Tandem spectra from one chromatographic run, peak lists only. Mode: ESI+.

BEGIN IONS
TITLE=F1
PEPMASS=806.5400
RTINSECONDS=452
764.1967 27
764.5298 25
764.8628 13
765.0195 7
765.1901 4
765.2640 10
765.5173 10
765.7781 7
782.8643 7
783.2036 17
783.5413 80
783.8757 97
784.2110 59
784.5462 31
784.8795 10
785.2141 5
790.7838 9
791.0278 8
791.2908 8
802.5439 6
802.8885 67
803.0342 6
803.2230 100
803.5592 71
803.7728 5
803.8918 37
804.2300 15
804.5582 9
END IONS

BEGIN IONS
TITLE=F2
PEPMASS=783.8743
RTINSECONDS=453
380.2407 1
467.3101 1
525.3428 1
719.8281 1
737.5031 1
739.9963 1
743.7458 2
764.1915 12
764.5254 13
764.8600 7
765.0121 2
765.1969 3
765.2689 2
765.5236 5
765.7595 2
766.0125 1
766.2585 1
768.7684 1
780.0258 3
780.2880 2
780.5161 2
780.7759 1
781.1458 1
781.3386 1
781.5344 3
781.7381 1
782.1371 1
783.8738 100
END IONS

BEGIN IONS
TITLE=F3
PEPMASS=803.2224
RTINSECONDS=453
186.9702 4
228.9633 5
754.0082 8
754.2567 5
754.5068 8
764.1899 4
764.5303 5
764.8635 5
765.0148 5
765.2631 13
765.5148 13
765.7584 5
780.0081 4
782.8605 10
783.2075 9
783.5388 61
783.8729 70
784.2071 42
784.5410 23
784.8741 7
785.2137 5
790.7838 6
791.0386 5
799.2187 7
799.5521 7
799.8796 5
801.5373 10
803.2194 100
END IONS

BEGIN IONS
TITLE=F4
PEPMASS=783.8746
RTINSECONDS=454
186.9679 1
254.9637 1
389.2431 1
409.2582 1
409.7559 1
496.3241 1
525.3443 1
525.8483 1
737.5038 1
743.0031 1
743.4971 1
764.1896 7
764.5262 11
764.8574 5
765.0159 2
765.1993 3
765.2593 3
765.5148 2
765.7576 1
780.0239 2
780.2707 4
780.5234 2
780.9999 1
781.3314 1
781.5389 2
781.7363 1
782.1308 1
783.8740 100
END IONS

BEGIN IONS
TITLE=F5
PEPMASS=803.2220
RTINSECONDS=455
184.8623 4
228.9625 4
254.9597 5
754.2574 9
754.5047 7
754.7621 4
764.5254 5
764.9240 4
765.0057 4
765.2614 7
765.5157 9
779.5398 4
780.0298 4
782.8698 8
783.2011 15
783.5387 77
783.8729 78
784.2110 41
784.5416 22
784.8807 7
790.5231 5
790.7841 8
791.0281 4
799.2226 8
799.5512 9
799.8961 5
801.5356 32
803.2229 100
END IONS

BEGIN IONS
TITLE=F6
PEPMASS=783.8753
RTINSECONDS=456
117.0595 1
186.9729 1
268.9811 1
447.2817 1
467.2989 1
525.3485 1
583.3887 1
743.7449 1
764.1919 8
764.5279 9
764.8647 4
765.0176 1
765.2007 2
765.2664 2
765.5216 2
765.7636 2
766.0150 1
768.7631 1
779.7715 1
780.0240 3
780.2744 4
780.5230 2
780.7711 1
781.3467 1
781.5334 2
781.7459 2
781.9346 1
783.8734 100
END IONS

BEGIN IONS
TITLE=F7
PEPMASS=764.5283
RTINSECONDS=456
102.0923 2
104.9557 1
117.0579 1
184.8635 1
228.9637 1
254.9684 1
268.9799 1
389.2402 1
409.7620 1
496.3230 1
519.2520 3
554.3766 1
680.4582 1
685.4380 15
686.4442 4
700.4864 1
717.4822 1
721.4745 1
728.5020 2
737.5134 1
743.2565 1
743.7520 1
747.5142 1
761.4310 1
762.0486 1
762.4457 1
764.5264 100
END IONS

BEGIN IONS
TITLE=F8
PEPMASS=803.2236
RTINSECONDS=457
228.9627 3
754.2533 4
754.5252 3
755.0087 3
764.5286 4
764.8539 3
765.0115 5
765.2640 4
765.5164 3
765.7569 4
766.2608 3
768.7672 4
779.5248 3
782.8718 8
783.2078 9
783.2783 3
783.5386 61
783.8740 63
784.2101 34
784.5439 20
784.8815 9
785.2050 5
790.7852 7
799.2186 6
799.5540 7
799.8901 4
801.5411 8
803.2227 100
END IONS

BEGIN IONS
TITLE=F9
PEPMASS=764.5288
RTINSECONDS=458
99.0415 2
102.0910 3
104.9559 1
117.0579 2
172.9527 2
184.8624 1
186.0976 1
186.9711 4
254.9669 2
268.9786 4
467.8049 1
468.3117 2
496.3216 1
496.8344 1
519.2561 3
520.2631 2
670.4595 1
679.4583 1
683.2704 1
685.4370 25
686.4406 6
687.4476 2
700.1503 1
700.4763 1
728.0806 1
729.0024 1
761.4286 1
764.5291 100
END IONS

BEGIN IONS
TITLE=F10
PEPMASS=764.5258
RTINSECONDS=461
102.0909 5
104.9557 3
176.0390 3
184.8663 3
228.9622 3
254.9639 4
268.9829 6
348.8769 2
389.2357 2
438.2763 3
447.2857 3
467.2925 3
497.2767 4
519.2559 6
683.2657 3
685.4360 47
686.4380 19
687.4408 3
700.4863 2
703.4410 2
717.9764 4
721.9829 3
728.4956 2
747.2491 2
748.4848 3
761.4344 3
761.7479 2
764.5267 100
END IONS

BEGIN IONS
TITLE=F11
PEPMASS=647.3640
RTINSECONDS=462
104.9560 2
172.9506 2
184.8633 1
186.9707 3
252.8596 1
254.9683 1
266.8768 1
268.9912 1
644.6214 1
647.3643 100
END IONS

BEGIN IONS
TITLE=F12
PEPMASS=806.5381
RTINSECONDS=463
228.9626 2
647.3625 5
764.2020 2
764.5283 2
765.0091 3
765.2570 4
765.5136 4
765.7663 3
783.2020 3
783.5403 61
783.8751 77
784.2098 46
784.5437 25
784.8787 12
785.2066 2
790.5374 4
790.7750 4
791.0320 5
802.5483 5
802.7558 2
802.8880 67
803.2227 100
803.5566 72
803.7596 2
803.8889 34
804.2240 18
804.5607 7
804.9013 3
END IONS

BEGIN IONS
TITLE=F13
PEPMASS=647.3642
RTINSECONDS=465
64.9337 1
104.9558 5
166.9825 1
172.9520 1
176.0394 2
176.9871 1
184.8643 3
186.9699 4
228.9618 2
254.9659 2
266.8740 2
268.9816 2
608.4202 4
609.4241 1
647.3658 100
END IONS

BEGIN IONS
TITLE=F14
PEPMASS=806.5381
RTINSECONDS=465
254.9644 2
647.3661 2
765.0164 2
765.2554 2
765.5155 1
766.0172 2
769.0173 2
782.8735 2
783.1989 2
783.5406 56
783.8746 62
784.2084 47
784.5449 23
784.8795 10
785.2119 4
790.5345 2
790.7836 6
791.0378 3
802.5481 5
802.6391 2
802.8872 66
803.2218 100
803.5574 70
803.7663 2
803.8917 40
804.2269 18
804.5606 5
804.8851 2
END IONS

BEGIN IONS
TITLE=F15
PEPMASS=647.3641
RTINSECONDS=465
104.9568 1
132.9542 1
172.9531 2
176.0388 1
184.8647 3
186.9695 3
187.9689 1
240.9470 1
254.9666 2
266.8722 1
268.9820 2
318.9945 1
608.4230 6
609.4196 2
645.3486 1
645.5399 1
647.3637 100
END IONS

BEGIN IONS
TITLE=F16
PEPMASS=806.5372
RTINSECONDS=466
104.9553 2
186.9707 2
647.3640 3
765.0076 3
765.2629 2
765.5161 2
782.8582 2
783.5391 53
783.8748 62
784.2086 46
784.5421 21
784.8791 10
785.2078 4
790.5350 3
790.7836 3
791.0270 3
791.2921 3
791.5349 2
802.5480 5
802.7803 2
802.8867 60
803.0246 2
803.2231 100
803.5566 74
803.8915 35
804.2258 12
804.5645 6
804.8907 2
END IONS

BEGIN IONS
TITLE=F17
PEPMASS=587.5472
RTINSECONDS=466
104.9556 12
134.9702 2
156.9596 2
166.9811 3
172.9507 2
175.0063 2
176.0399 3
184.8652 4
185.8627 2
186.9715 9
209.9212 1
254.9654 3
437.1831 2
514.4505 1
519.2565 25
520.2596 7
585.3618 1
585.4554 1
585.5280 2
587.5461 100
END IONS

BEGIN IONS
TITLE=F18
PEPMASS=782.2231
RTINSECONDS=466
175.1062 9
186.0989 10
254.9663 9
389.2386 9
409.2572 11
409.7589 9
438.2787 16
447.2870 14
467.3080 13
496.3298 8
525.8523 11
583.3903 10
612.4103 8
720.1669 9
730.5016 8
743.0005 9
743.4955 18
743.7459 13
758.0114 11
764.1883 12
764.8639 9
765.5151 9
779.1926 8
779.5250 58
779.7758 88
780.0281 100
780.2690 38
780.5318 31
END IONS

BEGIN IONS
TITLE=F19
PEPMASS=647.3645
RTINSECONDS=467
104.9561 6
132.9585 2
175.0067 2
176.0396 4
180.9382 2
184.8642 6
186.9713 8
228.9591 4
254.9631 4
266.8720 5
268.9811 8
441.2878 2
608.4186 19
609.4197 10
645.5561 2
647.3638 100
END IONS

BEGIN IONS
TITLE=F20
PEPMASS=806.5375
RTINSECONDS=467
104.9566 2
186.9696 2
647.3611 2
765.0034 2
765.2698 2
765.5179 3
765.7639 2
768.7701 2
783.5387 51
783.8740 70
784.2094 45
784.5417 23
784.8766 10
785.1995 3
785.5458 2
790.5318 2
790.7852 3
791.0308 3
791.2865 2
791.5223 2
802.5517 5
802.8865 63
803.1436 2
803.2216 100
803.5553 73
803.8900 40
804.2232 15
804.5582 3
END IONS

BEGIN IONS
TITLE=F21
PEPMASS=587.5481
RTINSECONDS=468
90.9368 1
104.9559 5
128.9216 1
166.9816 1
172.9539 1
175.0058 2
176.0399 3
184.8633 5
186.9704 8
206.0981 1
254.9669 1
514.4556 2
519.2551 15
520.2594 6
585.5342 3
587.5463 100
END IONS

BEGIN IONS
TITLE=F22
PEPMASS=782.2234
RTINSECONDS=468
244.1475 9
273.1706 10
409.2549 15
447.2860 8
467.3069 15
496.3275 13
505.3370 9
554.8710 8
583.3956 11
719.4932 11
737.5031 9
743.2536 9
743.4981 10
743.7457 9
764.1916 14
764.5161 13
765.0078 9
765.2643 8
778.5335 17
778.9290 14
779.1309 12
779.5225 65
779.7762 96
779.8610 9
780.0256 100
780.2745 71
780.5279 43
END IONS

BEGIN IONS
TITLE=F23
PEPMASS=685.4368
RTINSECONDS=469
104.9562 1
184.8619 1
186.9700 1
268.9821 1
519.2570 3
520.2623 1
608.4117 1
647.3616 1
648.3708 1
685.4362 100
END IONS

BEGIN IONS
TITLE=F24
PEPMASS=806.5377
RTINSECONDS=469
228.9641 2
765.2725 1
765.5155 3
768.5154 1
769.5165 1
782.8836 1
783.2046 2
783.5400 52
783.8743 53
784.2084 37
784.5410 19
784.8762 6
785.2076 2
790.2952 1
790.5356 2
790.7855 5
791.0289 3
791.2750 2
802.5459 5
802.8855 54
803.0269 2
803.2208 100
803.5554 79
803.8884 35
804.2245 14
804.5583 5
804.8911 2
805.0371 4
END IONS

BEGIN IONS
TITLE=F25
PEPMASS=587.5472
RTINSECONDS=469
90.9381 2
104.9568 9
123.0838 4
158.9391 2
166.9850 1
172.9551 4
176.0392 5
176.9888 2
184.8655 4
186.9721 10
228.9654 3
240.9445 2
268.9779 3
418.2460 2
519.2559 28
520.2542 6
585.4415 3
585.4862 2
585.5355 3
587.5472 100
END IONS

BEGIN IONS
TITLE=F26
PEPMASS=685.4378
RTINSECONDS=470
104.9569 1
184.8669 1
186.9702 1
519.2581 3
520.2608 1
608.4178 1
647.3633 1
685.4371 100
END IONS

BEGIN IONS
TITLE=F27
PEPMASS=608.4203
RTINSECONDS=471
64.9339 1
104.9556 3
175.0077 2
176.0382 2
184.8630 2
186.9712 6
187.9792 1
214.9472 1
228.9634 3
268.9828 3
605.4203 2
608.4197 100
END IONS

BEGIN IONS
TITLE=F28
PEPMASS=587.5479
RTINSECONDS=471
90.9368 2
104.9569 11
123.0805 1
128.9233 1
175.0098 2
176.0390 4
184.8625 5
186.9715 10
205.0220 2
254.9630 2
268.9862 2
437.1815 2
514.4542 2
515.4613 1
519.2593 21
520.2617 8
530.3795 2
585.4479 3
585.5292 4
587.5468 100
END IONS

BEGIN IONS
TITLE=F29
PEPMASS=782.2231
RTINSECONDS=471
116.1098 17
186.0997 17
380.2350 10
438.2804 15
467.3140 19
467.8070 16
496.8243 13
554.3690 17
612.4177 11
679.4540 11
719.8311 14
720.1630 11
728.4932 13
743.2518 13
743.5047 10
768.7767 11
769.0185 13
778.5354 17
778.9353 13
779.2009 11
779.3034 10
779.5262 80
779.7759 100
780.0281 90
780.2728 76
780.5255 44
END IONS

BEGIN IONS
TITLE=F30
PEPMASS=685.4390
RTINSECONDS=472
104.9562 1
184.8631 1
186.9710 1
268.9810 1
519.2612 3
520.2645 1
647.3643 1
685.4384 100
END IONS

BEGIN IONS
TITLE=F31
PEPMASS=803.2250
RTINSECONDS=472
99.0420 1
228.9626 1
266.8811 1
409.2561 2
438.2782 1
467.8036 1
505.3315 1
583.8948 1
736.7295 1
754.0208 1
754.2676 2
758.0058 1
765.2732 1
769.0236 1
780.0182 2
780.2773 2
783.5402 40
783.8760 49
784.0220 1
784.2089 25
784.5493 15
784.8804 7
785.2145 3
790.7813 2
799.2286 1
799.5504 2
801.5385 2
803.2248 100
END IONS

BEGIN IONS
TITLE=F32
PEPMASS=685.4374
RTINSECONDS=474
186.9691 1
268.9851 1
519.2590 3
520.2670 1
647.3654 1
685.4379 100
END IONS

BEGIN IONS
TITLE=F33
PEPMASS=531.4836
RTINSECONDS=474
104.9564 9
123.0832 5
127.0534 2
162.0246 2
166.9790 4
172.9574 3
176.0374 3
184.8639 7
186.9716 8
196.9689 2
214.9448 2
228.9637 3
268.9787 3
392.3440 4
394.3594 2
458.3966 13
459.3955 3
460.4115 2
529.4112 2
531.4833 100
END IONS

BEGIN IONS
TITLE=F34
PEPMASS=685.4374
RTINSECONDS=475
104.9565 1
186.9707 1
254.9643 1
519.2580 3
520.2587 1
685.4377 100
END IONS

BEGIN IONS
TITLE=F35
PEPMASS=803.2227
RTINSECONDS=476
186.9698 2
254.9639 2
268.9789 1
389.2393 1
409.2568 1
496.3243 1
563.3733 1
583.3851 1
612.4070 1
621.4204 1
757.7590 1
758.5130 1
766.5126 1
779.5253 1
779.7739 1
780.0268 3
780.2780 1
783.5392 37
783.6968 2
783.7706 1
783.8749 34
784.2078 20
784.5423 11
784.8766 4
785.2197 2
791.0324 1
801.5424 2
803.2220 100
END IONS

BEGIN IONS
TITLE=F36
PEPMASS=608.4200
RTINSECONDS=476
90.9386 5
104.9568 24
140.9439 5
162.0225 5
172.9513 6
176.0405 10
184.8615 10
186.9711 45
268.9773 17
276.9909 5
527.3068 5
585.5201 5
605.4264 11
606.5256 5
608.4185 100
END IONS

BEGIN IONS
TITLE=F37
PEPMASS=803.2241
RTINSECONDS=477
117.0587 2
186.9715 2
268.9836 2
409.2581 1
505.3378 1
525.3508 1
525.8502 1
754.2631 1
769.9371 1
770.1335 1
779.5253 1
779.7797 2
780.0228 2
780.2780 1
780.5257 1
783.5403 31
783.7866 1
783.8748 34
784.2086 20
784.5452 13
784.8820 4
785.2215 3
790.5270 1
791.2843 1
795.5483 1
799.5405 2
801.5420 1
803.2233 100
END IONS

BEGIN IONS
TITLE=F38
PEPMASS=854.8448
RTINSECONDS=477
268.9803 8
687.4464 9
783.5428 22
783.8711 29
784.2114 14
802.2113 12
802.5497 10
802.8910 59
803.2242 72
803.5583 63
803.8884 24
804.2197 8
805.5462 9
816.0471 12
816.3004 10
816.5458 20
816.8010 13
832.2368 14
832.5890 8
833.2369 8
851.5889 19
851.9242 17
852.2571 15
852.5854 16
852.8184 19
853.0714 32
853.3294 14
854.8473 100
END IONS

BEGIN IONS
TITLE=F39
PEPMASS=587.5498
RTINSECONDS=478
90.9380 6
104.9568 9
166.9807 2
172.9568 2
176.0406 6
184.8633 6
186.9709 10
254.9633 3
268.9801 3
323.1488 2
437.1994 2
519.2567 23
520.2641 7
585.4435 14
585.5323 3
587.5485 100
END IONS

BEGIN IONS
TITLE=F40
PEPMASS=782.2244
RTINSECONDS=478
116.1113 9
175.1064 9
186.0974 10
186.9703 9
233.1539 9
351.2133 9
380.2389 11
389.2413 9
409.2615 13
438.2886 13
447.2797 15
467.3049 12
621.4223 9
679.4604 10
719.8258 17
720.1622 10
743.2562 9
743.4974 12
757.5271 9
778.9367 9
779.5291 74
779.7770 94
780.0266 100
780.2764 68
780.4131 15
780.5302 47
END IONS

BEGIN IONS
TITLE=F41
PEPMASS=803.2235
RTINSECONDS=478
117.0537 1
254.9669 1
268.9856 1
389.2369 1
409.7588 1
438.2740 1
467.8030 1
525.8473 1
743.4943 2
754.2524 1
758.0159 2
758.2668 1
769.2798 1
779.5248 2
780.0214 2
780.2816 2
783.0448 1
783.5411 31
783.8756 32
784.2086 21
784.5432 9
784.8767 6
785.2086 1
791.2809 1
791.5285 1
799.5356 1
801.5463 2
803.2230 100
END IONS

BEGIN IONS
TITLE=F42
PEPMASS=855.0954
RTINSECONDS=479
687.4489 11
783.5394 27
783.8718 21
784.2036 14
798.2162 9
802.2167 10
802.5543 16
802.8870 89
803.2200 94
803.5588 53
803.8913 27
816.0511 14
816.3021 26
816.5416 19
816.7938 17
832.2373 9
832.5718 9
832.9125 16
841.8254 10
851.5801 23
851.9255 26
852.2530 20
852.5775 21
852.8243 27
853.0782 31
853.3248 20
853.5727 12
855.0922 100
END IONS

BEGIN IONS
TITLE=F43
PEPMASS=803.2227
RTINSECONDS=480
157.0748 1
186.0977 1
228.9633 1
254.9640 2
268.9803 2
313.1853 1
380.2393 1
409.2568 1
438.2810 1
467.3052 2
505.3308 1
525.3503 1
757.7598 1
758.0156 1
758.2630 1
768.7703 2
779.5264 2
779.7815 3
780.0261 1
780.2785 2
783.5399 24
783.8748 29
784.2064 14
784.5409 8
784.8787 5
790.7742 1
792.9477 1
803.2230 100
END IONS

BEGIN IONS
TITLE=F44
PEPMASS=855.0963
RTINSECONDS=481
268.9802 9
783.5404 18
783.8836 17
784.2113 11
802.2137 11
802.5483 18
802.8868 70
803.2219 84
803.5579 39
803.8913 21
804.5688 10
805.7969 8
816.0533 16
816.3007 20
816.5560 17
816.8069 14
832.2440 8
832.5779 8
832.9040 11
851.5869 18
851.9225 22
852.2584 12
852.5827 11
852.8252 35
853.0704 20
853.3268 18
853.5938 9
855.0940 100
END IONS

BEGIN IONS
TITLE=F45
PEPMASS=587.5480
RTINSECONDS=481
104.9559 9
172.9509 3
176.0404 5
176.9852 2
184.8635 6
186.9708 11
196.9668 2
235.9682 2
254.9617 2
266.8772 3
329.2340 2
485.3610 2
497.2710 2
519.2601 20
520.2609 10
529.3938 2
585.4508 11
585.5295 2
587.5477 100
END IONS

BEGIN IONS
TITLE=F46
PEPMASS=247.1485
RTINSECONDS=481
107.0236 10
124.0540 100
125.0567 4
148.0582 24
165.0859 7
166.9810 10
184.8629 5
END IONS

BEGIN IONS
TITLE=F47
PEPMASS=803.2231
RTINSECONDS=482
117.0566 1
186.9704 2
228.9618 1
254.9649 1
438.2792 2
447.2898 1
525.3436 1
641.4396 1
754.5079 1
754.7443 1
758.2582 1
769.0328 1
769.7240 1
779.5314 2
779.7726 2
780.0251 1
780.2745 2
780.5135 1
783.1862 1
783.5398 20
783.7867 1
783.8755 24
784.2098 18
784.5435 7
784.7637 1
784.8820 3
801.5455 1
803.2237 100
END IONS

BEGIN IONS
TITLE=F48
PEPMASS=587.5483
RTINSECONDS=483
104.9556 8
156.9586 2
166.9828 2
172.9550 3
176.0390 5
176.9880 2
184.8645 2
186.9703 12
235.9678 2
254.9644 2
266.8713 2
268.9821 2
354.9628 2
437.1876 2
519.2580 20
520.2631 6
521.2615 2
585.4487 14
585.5372 2
587.5466 100
END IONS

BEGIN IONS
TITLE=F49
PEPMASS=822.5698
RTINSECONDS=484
158.1262 6
685.4344 10
779.5262 6
779.7822 13
780.0262 10
780.2794 11
780.5248 5
783.5376 12
783.8705 11
793.2089 6
802.2168 14
802.5495 12
802.8873 52
803.2227 71
803.5579 46
803.8983 15
804.2275 10
805.0443 9
805.2943 14
805.5471 10
805.7878 8
818.5685 10
818.9118 8
819.5584 7
819.8010 11
820.0515 11
820.5646 6
822.5685 100
END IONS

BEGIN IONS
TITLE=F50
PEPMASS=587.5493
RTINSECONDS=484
104.9556 6
123.0841 2
172.9541 2
175.0078 2
176.0389 6
184.8645 3
186.9708 6
196.9675 2
235.9702 2
254.9658 2
339.1417 1
519.2598 17
520.2693 3
521.2639 2
585.4486 8
585.5325 4
587.5472 100
END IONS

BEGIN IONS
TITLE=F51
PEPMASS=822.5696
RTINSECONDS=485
158.1268 7
254.9682 5
685.4339 12
779.5241 5
779.7753 11
780.0340 7
780.2759 9
783.5357 8
783.8719 10
802.2183 5
802.5500 9
802.8892 58
803.2219 53
803.5543 38
803.8926 18
804.2363 6
805.0383 6
805.2993 8
805.5449 5
805.7912 5
818.9002 12
819.2344 8
819.5537 7
819.8132 8
820.0580 7
820.3049 8
820.5468 5
822.5717 100
END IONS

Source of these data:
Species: Paenibacillus
Acquired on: impact HD
Study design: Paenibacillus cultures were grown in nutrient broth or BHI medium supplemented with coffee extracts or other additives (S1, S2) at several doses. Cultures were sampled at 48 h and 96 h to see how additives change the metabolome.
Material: bacterial culture extract
Medium: Nutrient Broth
Time: 96 h
Dataset: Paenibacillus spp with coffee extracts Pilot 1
